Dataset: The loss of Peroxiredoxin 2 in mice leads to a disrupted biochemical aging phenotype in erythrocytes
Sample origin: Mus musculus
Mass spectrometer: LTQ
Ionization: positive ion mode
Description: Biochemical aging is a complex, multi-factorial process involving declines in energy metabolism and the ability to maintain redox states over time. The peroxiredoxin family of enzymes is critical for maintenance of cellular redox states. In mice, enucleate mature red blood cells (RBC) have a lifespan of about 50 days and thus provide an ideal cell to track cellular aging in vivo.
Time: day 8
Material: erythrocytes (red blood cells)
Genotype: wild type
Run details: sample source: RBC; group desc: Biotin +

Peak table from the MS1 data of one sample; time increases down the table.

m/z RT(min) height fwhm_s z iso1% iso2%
142.1 2.99 4.2e4 2 - - -
213.0 2.99 3.4e4 3 - - -
219.1 2.99 2.9e4 3 - - -
143.1 2.99 2.4e4 25 - - -
278.3 2.99 1.7e4 18 - - -
298.1 2.99 7.5e3 8 - - -
206.1 3.00 2.8e4 13 - - -
294.1 3.00 7.7e3 3 - - -
273.0 3.00 7.4e3 4 - - -
446.2 3.01 5.7e4 2 - - -
121.1 3.01 3.4e4 12 - - -
280.1 3.01 2.4e4 2 - - -
141.2 3.01 1.3e4 26 - - -
515.2 3.01 8.7e3 3 1 25 28
238.1 3.01 8.6e3 26 - - -
460.2 3.01 8.2e3 2 - - -
320.0 3.01 8.1e3 4 - - -
418.4 3.02 1.0e4 4 - - -
531.1 3.02 9.9e3 3 - - -
233.1 3.03 1.7e4 11 - - -
138.2 3.03 1.4e4 31 - - -
128.2 3.03 1.2e4 25 - - -
259.2 3.03 9.1e3 21 - - -
113.2 3.04 1.0e4 14 - - -
347.3 3.05 9.3e3 3 - - -
348.2 3.07 7.1e3 5 - - -
193.2 3.08 1.6e4 13 - - -
250.1 3.08 8.1e3 11 - - -
289.0 3.09 7.5e3 5 - - -
563.1 3.09 3.2e4 3 1 27 11
417.3 3.09 1.6e4 13 - - -
412.3 3.09 8.9e3 4 - - -
416.3 3.10 1.6e4 2 - - -
323.3 3.10 1.2e4 12 - - -
321.1 3.10 1.0e4 2 - - -
140.2 3.10 7.8e3 11 - - -
230.1 3.11 1.2e4 11 - - -
267.1 3.11 8.3e3 25 - - -
286.1 3.12 1.1e4 3 - - -
490.2 3.13 4.4e4 2 1 23 -
242.1 3.13 1.2e4 13 - - -
295.3 3.13 9.8e3 7 - - -
338.1 3.13 8.4e3 3 - - -
312.1 3.13 7.8e3 5 - - -
410.3 3.15 1.2e4 6 - - -
264.1 3.15 7.3e3 25 - - -
194.2 3.16 3.5e4 18 - - -
344.9 3.16 1.1e4 7 - - -
462.0 3.17 1.4e4 2 1 28 -
317.1 3.17 1.3e4 6 - - -
319.1 3.17 1.1e4 4 - - -
626.8 3.17 6.9e3 3 - - -
561.1 3.17 6.1e4 2 1 32 -
348.0 3.17 3.3e4 2 1 17 -
563.1 3.17 2.9e4 2 1 16 -
255.1 3.17 1.9e4 4 - - -
470.2 3.17 1.7e4 3 - - -
350.5 3.17 1.6e4 3 - - -
362.1 3.17 1.0e4 3 - - -
332.0 3.17 9.8e3 4 - - -
627.8 3.17 8.6e3 3 - - -
500.0 3.17 7.4e3 3 - - -
370.1 3.17 7.3e3 2 - - -
448.3 3.18 4.9e4 3 - - -
277.0 3.18 3.8e4 3 - - -
325.3 3.18 3.1e4 4 - - -
275.2 3.18 1.6e4 4 - - -
278.1 3.18 1.6e4 4 - - -
346.1 3.18 1.0e4 5 - - -
353.2 3.18 9.2e3 3 - - -
344.1 3.18 9.1e3 5 - - -
632.7 3.18 9.0e3 3 - - -
385.2 3.18 8.2e3 14 - - -
333.9 3.18 7.9e3 3 - - -
139.1 3.19 2.6e4 7 - - -
262.0 3.19 2.2e4 3 - - -
248.1 3.19 1.9e4 6 - - -
290.1 3.19 1.0e4 3 - - -
367.5 3.19 8.4e3 4 - - -
342.8 3.19 7.2e3 2 - - -
351.0 3.19 7.0e3 6 - - -
303.2 3.20 9.5e3 2 - - -
427.0 3.20 7.0e3 2 - - -
388.0 3.20 7.7e3 7 - - -
320.1 3.21 8.7e3 2 - - -
189.0 3.22 2.1e4 12 - - -
342.3 3.22 7.4e3 2 - - -
409.9 3.22 1.5e4 3 - - -
460.2 3.22 1.4e4 2 - - -
520.2 3.23 6.5e4 2 1 23 -
172.2 3.23 5.4e4 8 - - -
226.1 3.23 2.3e4 3 - - -
142.2 3.23 9.1e3 21 - - -
534.2 3.24 3.6e4 2 1 29 -
243.0 3.24 1.3e4 4 - - -
408.9 3.24 8.5e3 6 - - -
461.9 3.25 1.0e4 3 - - -
464.2 3.25 8.9e3 2 - - -
349.1 3.25 1.2e4 2 1 38 -
383.3 3.25 1.1e4 5 - - -
